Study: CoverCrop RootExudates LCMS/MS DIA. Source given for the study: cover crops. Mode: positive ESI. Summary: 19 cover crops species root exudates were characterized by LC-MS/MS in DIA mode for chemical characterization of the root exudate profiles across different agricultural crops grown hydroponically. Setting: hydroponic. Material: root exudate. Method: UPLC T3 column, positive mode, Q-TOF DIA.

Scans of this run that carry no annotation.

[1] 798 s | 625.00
  95.086 5
  100.076 32
  109.101 5
  123.118 4
  124.088 9
  149.024 35
  201.047 44
  229.142 4
  279.095 44
  280.098 8
  284.297 10
  301.078 4
  332.238 5
  355.071 9
  366.374 17
  367.379 5
  399.308 6
  413.324 6
  429.318 8
  441.298 100
  442.303 26
  443.332 13
  457.350 7
  474.394 6
  487.361 8
  494.252 14
  495.259 4
  501.377 8
  531.389 4
  545.457 4
  571.461 5
  603.318 7
  617.512 9
  618.514 4
  621.434 15
  622.436 5

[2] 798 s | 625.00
  95.086 5
  98.985 4
  100.076 36
  109.101 5
  124.087 11
  133.087 6
  135.118 4
  149.024 38
  201.047 47
  202.050 6
  229.143 5
  279.093 45
  280.098 8
  281.051 5
  332.237 6
  334.255 5
  355.071 12
  366.373 19
  399.307 7
  413.324 7
  429.320 7
  441.298 100
  442.302 24
  443.332 14
  457.350 9
  473.344 5
  487.362 8
  494.252 16
  501.378 9
  531.384 5
  575.416 5
  603.315 8
  615.490 7
  617.513 10
  621.433 29
  622.438 8

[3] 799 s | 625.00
  95.086 6
  100.076 41
  109.102 7
  124.088 14
  133.086 7
  149.024 41
  201.047 56
  279.094 57
  280.099 9
  281.051 6
  301.077 6
  332.239 6
  349.346 6
  355.069 12
  366.373 26
  367.377 6
  376.358 8
  399.309 8
  413.324 9
  429.319 8
  441.298 100
  442.301 26
  443.333 17
  457.350 11
  487.359 10
  494.253 18
  501.375 10
  545.456 6
  571.460 6
  587.500 6
  592.492 6
  603.315 11
  615.490 9
  617.512 9
  621.434 44
  622.437 15

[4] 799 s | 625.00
  95.086 8
  100.076 44
  123.118 6
  124.087 14
  133.087 6
  135.118 7
  149.024 44
  201.047 53
  279.094 64
  280.097 12
  332.238 7
  349.347 6
  355.070 14
  366.373 32
  367.377 8
  376.358 17
  399.309 9
  413.324 10
  429.317 10
  441.298 100
  442.301 25
  443.332 18
  457.350 10
  473.343 8
  483.369 6
  487.362 11
  494.252 17
  501.377 15
  531.385 6
  552.499 6
  592.493 7
  603.316 12
  615.492 8
  617.513 10
  621.434 64
  622.437 22

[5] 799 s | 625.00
  95.086 8
  100.076 44
  109.102 8
  124.087 12
  133.087 6
  135.117 6
  149.023 43
  201.047 52
  279.094 51
  280.098 9
  332.238 7
  355.070 13
  366.374 35
  367.377 9
  376.357 34
  377.362 9
  378.372 10
  399.308 7
  413.323 8
  429.319 9
  441.298 100
  442.302 26
  443.333 19
  457.351 12
  473.343 7
  483.367 7
  487.361 10
  494.252 15
  501.377 13
  531.388 7
  552.501 7
  592.495 6
  603.315 13
  615.486 7
  621.433 76
  622.436 23

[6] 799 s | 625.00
  100.076 42
  124.087 12
  133.087 7
  149.024 51
  201.047 60
  279.094 64
  280.099 12
  318.225 8
  327.254 8
  332.238 7
  355.071 13
  366.373 33
  367.378 8
  376.357 61
  377.361 14
  378.372 10
  399.308 8
  413.322 7
  429.317 9
  441.298 100
  442.302 25
  443.334 17
  457.350 9
  473.343 9
  483.368 9
  487.360 11
  493.350 15
  494.254 14
  501.377 15
  531.389 7
  603.315 14
  615.490 8
  617.514 7
  621.433 82
  622.437 25
  623.442 6

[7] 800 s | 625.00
  100.076 43
  109.101 8
  124.087 12
  149.023 47
  201.047 62
  227.201 7
  279.094 59
  280.097 9
  318.225 11
  327.254 14
  332.236 7
  355.070 14
  366.373 26
  367.377 7
  376.357 92
  377.361 22
  378.371 12
  399.309 9
  413.323 9
  429.318 8
  441.298 100
  442.301 25
  443.333 19
  457.350 12
  473.342 10
  483.370 8
  487.362 12
  493.349 27
  494.253 13
  501.377 16
  531.387 7
  603.317 13
  615.491 8
  617.512 8
  621.433 82
  622.436 25

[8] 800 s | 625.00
  100.076 37
  109.101 6
  124.087 11
  133.087 6
  149.024 37
  201.047 47
  227.201 6
  279.094 49
  280.097 8
  318.225 12
  327.254 17
  355.071 11
  366.373 15
  376.358 100
  377.361 24
  378.372 8
  399.308 6
  413.324 7
  429.318 7
  441.298 81
  442.301 20
  443.333 16
  457.349 10
  473.343 7
  483.367 6
  487.361 9
  493.350 39
  494.253 9
  494.354 9
  501.377 15
  531.389 7
  603.315 11
  615.486 6
  617.506 5
  621.433 56
  622.437 16

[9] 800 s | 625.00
  100.076 34
  124.087 9
  127.113 5
  149.024 36
  201.047 51
  202.050 5
  227.201 6
  279.094 48
  280.097 9
  318.225 15
  327.253 22
  344.294 7
  349.236 6
  355.070 12
  366.373 8
  376.357 100
  377.361 25
  378.369 7
  399.308 6
  413.325 6
  429.318 7
  441.297 73
  442.300 19
  443.333 16
  457.349 9
  473.344 7
  487.358 8
  493.350 50
  494.253 7
  494.355 13
  501.376 13
  531.389 5
  603.313 11
  615.490 5
  621.432 46
  622.438 15

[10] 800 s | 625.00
  100.076 32
  109.101 5
  124.087 9
  127.112 6
  133.087 6
  149.024 38
  201.046 42
  202.051 5
  227.200 5
  279.094 47
  280.097 8
  318.225 16
  327.253 27
  328.257 5
  344.295 11
  349.236 7
  355.070 10
  376.357 100
  377.361 26
  399.309 6
  413.326 7
  429.316 7
  441.297 64
  442.302 17
  443.332 14
  457.350 9
  473.342 5
  487.359 8
  493.348 54
  494.255 6
  494.353 12
  501.376 12
  603.315 10
  615.488 6
  621.433 43
  622.436 13

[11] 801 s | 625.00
  98.985 6
  100.076 35
  109.101 7
  117.092 6
  124.086 10
  127.112 6
  149.023 42
  201.046 53
  279.093 52
  280.097 8
  318.225 19
  319.227 6
  327.253 39
  328.257 7
  344.295 20
  349.237 9
  355.069 11
  376.357 100
  377.361 24
  399.308 7
  413.324 7
  429.321 8
  441.298 81
  442.301 19
  443.333 15
  457.349 9
  473.345 6
  487.362 8
  493.349 73
  494.354 19
  501.377 16
  531.387 6
  603.314 13
  615.489 7
  621.433 47
  622.436 15

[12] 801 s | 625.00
  100.076 47
  109.101 7
  124.087 13
  133.089 9
  149.023 57
  201.046 62
  227.201 8
  279.094 65
  280.096 10
  318.225 20
  327.253 53
  328.258 11
  332.237 7
  344.295 31
  349.236 11
  355.071 14
  376.357 96
  377.361 24
  399.308 9
  413.324 10
  429.320 11
  441.298 95
  442.301 25
  443.334 21
  457.349 14
  473.343 8
  487.360 13
  493.350 100
  494.354 24
  501.376 20
  573.489 8
  603.315 19
  615.488 10
  615.580 8
  621.433 71
  622.437 22

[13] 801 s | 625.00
  100.076 45
  109.102 8
  124.087 13
  133.087 9
  149.024 56
  201.047 68
  227.202 10
  279.094 67
  280.097 13
  318.226 14
  327.253 60
  328.257 9
  332.238 7
  344.294 32
  349.236 10
  355.071 13
  376.357 62
  377.362 14
  399.308 10
  413.324 10
  429.318 9
  441.298 100
  442.301 25
  443.334 20
  457.351 12
  473.345 9
  487.360 12
  493.350 93
  494.352 22
  501.376 21
  523.361 8
  571.461 8
  573.487 8
  603.316 18
  621.433 83
  622.437 28

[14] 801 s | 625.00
  100.076 38
  109.102 8
  124.087 13
  149.023 44
  201.046 48
  227.200 10
  279.094 55
  280.098 11
  318.226 8
  327.253 57
  328.258 11
  344.295 27
  355.072 14
  376.357 31
  399.310 8
  413.324 8
  429.320 8
  441.298 87
  442.302 21
  443.332 16
  457.350 11
  473.345 9
  487.360 9
  493.350 85
  494.354 21
  501.377 22
  523.362 6
  531.387 6
  573.484 7
  603.316 18
  615.495 8
  615.578 8
  621.433 100
  622.437 34
  623.439 7

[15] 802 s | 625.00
  100.076 30
  124.087 10
  133.087 6
  149.023 34
  201.047 48
  227.128 6
  227.201 12
  279.094 50
  280.097 8
  327.253 52
  328.257 9
  344.295 15
  355.071 9
  376.357 10
  399.309 6
  413.323 8
  429.318 6
  441.297 66
  442.301 17
  443.333 14
  457.350 8
  473.343 7
  487.362 8
  493.349 67
  494.354 18
  501.375 17
  510.450 5
  523.362 5
  553.385 6
  573.483 7
  603.315 15
  615.581 7
  621.433 100
  622.437 33
  623.438 7

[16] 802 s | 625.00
  100.076 25
  109.102 4
  124.087 8
  149.023 24
  201.047 40
  227.128 6
  227.201 10
  279.093 36
  280.097 6
  327.253 42
  328.257 7
  344.294 6
  349.238 5
  355.070 7
  399.307 6
  413.325 5
  429.318 4
  441.297 48
  442.300 12
  443.333 10
  457.349 6
  473.342 6
  487.362 7
  493.350 53
  494.355 13
  501.377 14
  502.381 4
  571.461 4
  603.314 14
  615.489 4
  615.579 6
  621.433 100
  622.437 33
  623.438 7

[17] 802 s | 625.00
  100.076 21
  124.087 5
  149.024 17
  201.047 28
  227.128 6
  227.201 8
  279.094 31
  280.098 5
  327.253 35
  328.257 6
  355.070 6
  399.309 4
  405.204 5
  413.324 4
  429.320 5
  441.298 33
  442.301 8
  443.334 9
  457.349 5
  473.345 5
  483.368 4
  487.359 5
  493.350 37
  494.354 9
  501.377 14
  510.452 4
  559.468 4
  573.486 4
  603.316 12
  615.579 6
  621.434 100
  622.436 33
  623.440 7

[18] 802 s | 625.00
  100.076 19
  109.103 4
  124.087 6
  149.024 15
  201.046 29
  227.128 7
  227.201 7
  279.093 30
  280.097 5
  327.253 29
  328.256 6
  355.070 5
  399.307 4
  405.206 4
  413.325 4
  429.318 4
  441.297 31
  442.299 8
  443.331 8
  457.349 5
  473.345 5
  483.369 4
  487.360 5
  493.350 28
  494.353 7
  501.376 13
  531.389 4
  559.469 6
  603.314 12
  615.580 5
  621.433 100
  622.436 35
  623.440 8

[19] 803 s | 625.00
  100.076 19
  124.087 5
  149.023 14
  201.047 30
  227.129 6
  227.201 6
  279.093 30
  280.097 5
  281.052 4
  327.253 21
  355.070 7
  399.309 4
  413.325 4
  429.319 4
  441.298 28
  442.300 6
  443.333 8
  455.317 3
  457.351 6
  473.343 4
  483.370 3
  487.361 4
  493.350 16
  494.352 4
  501.376 12
  559.471 7
  603.314 11
  615.577 5
  621.433 100
  622.437 35
  623.441 8

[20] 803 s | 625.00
  100.076 20
  124.087 5
  149.023 13
  201.046 32
  202.050 4
  227.127 5
  227.201 7
  279.094 33
  280.096 5
  281.052 5
  327.253 16
  355.071 7
  399.310 4
  413.324 4
  429.319 4
  441.298 25
  442.303 7
  443.332 7
  457.349 6
  473.344 4
  487.359 5
  493.350 8
  501.378 11
  559.470 9
  603.314 11
  615.580 6
  621.433 100
  622.437 36
  623.439 7

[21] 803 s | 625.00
  100.076 23
  124.087 6
  133.086 4
  149.024 14
  201.047 35
  227.129 5
  227.200 9
  279.094 35
  280.098 6
  281.052 6
  327.254 13
  355.070 7
  376.358 5
  399.309 4
  413.325 4
  429.318 5
  441.298 26
  442.303 5
  443.333 10
  457.348 7
  487.361 6
  501.376 12
  559.470 10
  601.526 5
  603.314 10
  615.580 5
  621.434 100
  622.437 35
  623.439 7

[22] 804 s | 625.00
  100.076 25
  109.102 4
  124.087 7
  133.086 4
  149.023 14
  201.046 37
  227.201 12
  279.094 42
  280.099 7
  281.051 5
  327.252 10
  355.069 8
  376.357 8
  399.307 5
  413.325 6
  429.317 5
  441.297 20
  442.300 6
  443.334 10
  457.350 7
  487.360 6
  501.376 11
  545.404 4
  559.469 10
  601.524 5
  603.315 10
  615.578 5
  621.433 100
  622.437 35
  623.437 6

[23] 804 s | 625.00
  100.076 26
  109.102 4
  124.087 8
  133.087 5
  149.024 15
  201.047 35
  227.129 4
  227.200 15
  279.094 38
  280.097 7
  281.052 5
  327.253 10
  332.239 4
  334.254 4
  355.069 10
  376.358 11
  399.307 5
  413.324 6
  429.319 5
  439.380 4
  441.299 21
  442.303 5
  443.334 10
  457.350 7
  487.360 6
  501.377 10
  545.405 5
  559.469 9
  601.524 7
  603.315 8
  615.579 5
  621.433 100
  622.437 34
  623.439 7

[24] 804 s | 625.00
  100.076 28
  124.087 7
  133.087 5
  149.024 14
  201.046 32
  227.201 18
  279.094 34
  280.097 5
  281.051 5
  322.255 4
  327.253 10
  332.237 4
  334.253 4
  355.071 9
  376.358 14
  399.305 4
  413.324 6
  429.319 5
  441.298 20
  442.301 4
  443.333 10
  457.350 7
  487.360 6
  501.377 9
  531.385 4
  545.404 4
  559.468 7
  601.523 6
  603.315 5
  603.540 4
  615.581 5
  621.433 100
  622.436 33
  623.439 8

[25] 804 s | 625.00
  98.985 3
  100.076 26
  124.087 6
  133.086 5
  149.023 14
  201.046 31
  227.201 16
  279.094 32
  280.097 6
  327.253 9
  332.236 3
  334.253 3
  355.070 10
  376.357 10
  399.309 4
  413.322 5
  429.317 3
  441.298 15
  442.302 4
  443.333 9
  457.348 7
  473.346 4
  487.362 5
  501.376 7
  545.401 4
  559.469 4
  571.460 3
  601.525 5
  603.314 4
  615.579 4
  621.433 100
  622.436 34
  623.439 6

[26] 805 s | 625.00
  98.984 3
  100.076 24
  109.101 3
  124.087 6
  133.086 4
  149.023 12
  201.047 30
  202.051 3
  227.201 17
  279.094 31
  280.097 5
  281.052 3
  327.252 11
  355.070 9
  376.358 8
  399.309 4
  413.323 4
  429.318 4
  441.299 14
  442.299 3
  443.334 8
  457.350 6
  487.361 5
  501.376 5
  545.403 5
  559.471 3
  601.521 4
  603.317 4
  603.543 5
  615.582 4
  621.433 100
  622.437 35
  623.439 7

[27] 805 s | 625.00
  98.986 3
  100.076 21
  109.101 3
  124.087 6
  133.087 4
  149.023 11
  201.046 36
  202.050 3
  227.201 13
  279.094 36
  280.098 6
  281.052 3
  327.253 11
  334.253 4
  355.069 7
  376.356 4
  399.310 4
  413.324 4
  429.318 3
  441.298 14
  442.300 3
  443.334 8
  457.349 6
  487.358 4
  501.376 5
  531.388 3
  545.403 5
  571.461 3
  603.542 3
  615.579 3
  621.432 100
  622.436 34
  623.439 7

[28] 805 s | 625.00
  95.086 2
  98.985 2
  100.076 20
  109.102 3
  124.088 5
  133.086 3
  149.023 10
  201.047 28
  202.050 3
  227.201 11
  279.094 31
  280.097 5
  281.052 3
  327.253 12
  334.251 3
  355.070 7
  376.357 3
  399.309 4
  413.324 3
  429.318 3
  441.298 11
  442.302 3
  443.334 7
  457.350 5
  473.345 3
  487.360 4
  501.378 4
  531.388 3
  545.398 3
  601.526 3
  603.540 3
  615.580 3
  621.434 100
  622.437 34
  623.441 7

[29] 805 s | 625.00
  95.087 2
  100.076 20
  109.101 3
  124.087 5
  133.087 4
  149.024 9
  201.046 24
  202.050 3
  227.201 10
  279.093 26
  280.098 5
  281.053 3
  327.253 12
  328.256 2
  334.252 3
  355.069 8
  356.071 2
  399.307 3
  413.323 3
  429.319 3
  441.298 10
  442.300 3
  443.333 7
  457.348 4
  487.359 4
  501.378 3
  527.429 2
  531.392 2
  545.403 5
  603.541 3
  615.582 3
  621.433 100
  622.437 35
  623.439 8

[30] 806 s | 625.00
  98.984 2
  100.076 21
  109.101 2
  124.088 5
  133.087 3
  149.023 8
  201.047 27
  202.051 2
  227.201 12
  279.094 28
  280.098 5
  281.052 2
  327.253 12
  328.256 3
  332.236 2
  334.253 3
  355.070 7
  399.309 4
  413.321 4
  429.318 4
  441.299 10
  443.334 8
  457.348 5
  473.343 3
  487.361 4
  501.378 4
  527.429 2
  531.389 2
  545.402 5
  603.540 3
  615.582 3
  621.433 100
  622.437 36
  623.438 7

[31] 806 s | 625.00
  98.984 3
  100.076 20
  109.101 3
  124.087 5
  133.086 3
  149.024 8
  201.047 26
  202.050 3
  227.201 16
  229.141 2
  279.094 29
  280.097 5
  281.052 3
  327.254 13
  332.238 3
  334.254 3
  336.270 2
  355.069 8
  356.070 2
  399.310 4
  413.325 4
  429.318 3
  441.298 9
  443.333 8
  457.349 6
  487.361 4
  501.374 3
  531.389 3
  545.402 6
  621.433 100
  622.437 34
  623.441 6

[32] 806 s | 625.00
  98.984 3
  100.076 26
  109.101 3
  124.087 6
  133.087 5
  149.024 7
  201.047 36
  202.050 3
  227.201 23
  228.204 3
  279.094 35
  280.097 6
  281.051 4
  327.253 13
  332.238 3
  355.070 10
  356.073 3
  399.309 4
  413.325 5
  429.320 3
  441.297 9
  443.334 9
  457.350 6
  487.360 4
  501.378 4
  527.430 3
  545.403 7
  621.433 100
  622.437 34
  623.440 8

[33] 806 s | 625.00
  100.076 28
  109.103 4
  124.088 7
  133.087 5
  149.024 7
  201.047 37
  202.050 4
  227.201 31
  228.206 4
  279.094 37
  280.098 6
  281.051 4
  327.253 14
  332.237 4
  334.254 3
  355.070 11
  399.309 4
  413.324 4
  429.321 4
  441.299 9
  443.333 9
  457.349 6
  473.343 3
  487.361 6
  501.375 3
  527.433 4
  545.406 8
  621.434 100
  622.437 34
  623.440 8

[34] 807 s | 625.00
  100.076 35
  109.102 4
  124.087 8
  133.087 7
  149.024 9
  201.047 46
  227.201 40
  228.205 6
  279.094 50
  280.097 8
  281.051 5
  327.253 15
  332.236 4
  334.252 4
  355.069 14
  399.309 7
  413.324 7
  429.317 5
  441.297 10
  443.333 11
  457.350 9
  487.360 7
  515.446 5
  527.428 6
  531.389 4
  545.404 11
  621.433 100
  622.437 35
  623.441 7

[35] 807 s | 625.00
  100.076 47
  109.102 6
  124.087 11
  133.087 9
  149.024 11
  201.047 57
  227.201 47
  228.204 7
  279.094 55
  280.098 10
  281.051 6
  327.254 14
  334.254 7
  355.070 17
  399.308 8
  413.324 8
  429.319 8
  441.301 14
  443.334 16
  457.351 10
  473.343 6
  487.361 10
  527.431 7
  545.403 16
  601.526 6
  621.434 100
  622.437 34
  623.441 7

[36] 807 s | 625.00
  98.985 6
  100.076 56
  124.088 13
  133.086 10
  149.024 14
  201.047 63
  202.050 6
  227.201 42
  279.094 72
  280.098 13
  281.051 7
  327.254 15
  332.237 6
  334.253 7
  355.070 21
  356.070 7
  399.308 9
  413.323 9
  429.319 9
  441.298 15
  443.335 17
  457.349 13
  473.346 7
  487.359 9
  501.379 8
  515.444 6
  527.429 9
  545.404 18
  601.524 11
  615.496 6
  621.433 100
  622.435 33
  623.441 7

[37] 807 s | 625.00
  98.984 6
  100.076 64
  109.101 7
  124.087 15
  133.087 11
  149.024 14
  201.047 79
  202.050 7
  227.201 39
  279.094 79
  280.098 12
  281.053 8
  327.254 14
  334.255 7
  355.070 24
  399.309 9
  413.325 10
  429.319 9
  441.300 16
  443.333 18
  457.350 15
  473.345 7
  487.362 11
  501.379 7
  527.424 7
  545.403 18
  601.527 15
  621.434 100
  622.438 31

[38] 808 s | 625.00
  98.985 8
  100.076 69
  109.101 7
  124.087 15
  133.087 13
  149.024 14
  201.047 86
  202.050 8
  227.201 33
  279.094 96
  280.098 16
  281.050 7
  322.253 7
  327.254 17
  332.237 8
  334.253 9
  355.070 26
  399.308 9
  413.325 10
  429.320 8
  441.298 17
  443.334 21
  457.351 16
  473.346 7
  487.360 12
  501.377 8
  527.429 7
  545.403 21
  601.528 16
  615.500 10
  621.434 100
  622.436 35

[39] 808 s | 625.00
  95.086 7
  98.985 9
  100.076 58
  109.101 8
  124.088 16
  133.087 11
  149.024 14
  201.047 76
  202.051 8
  227.201 40
  228.205 6
  279.094 84
  280.097 15
  281.052 10
  327.253 16
  332.237 7
  334.254 9
  336.268 6
  355.070 24
  399.307 9
  413.326 11
  429.318 10
  441.299 13
  443.335 21
  457.349 15
  473.350 7
  487.362 11
  501.377 6
  527.430 6
  531.391 7
  545.404 18
  601.527 15
  615.496 14
  621.434 100
  622.438 30

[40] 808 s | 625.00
  95.086 7
  98.985 7
  100.076 61
  109.102 8
  124.087 14
  133.088 10
  149.023 13
  201.046 79
  202.050 7
  227.201 56
  228.205 8
  279.094 84
  280.099 14
  281.051 8
  327.253 17
  332.239 6
  334.252 8
  355.070 23
  399.309 9
  413.326 11
  429.318 9
  441.300 12
  443.334 20
  457.350 13
  487.360 8
  501.378 6
  531.394 7
  545.404 19
  589.430 6
  601.526 15
  615.499 17
  616.503 6
  621.433 100
  622.437 34
  623.439 7
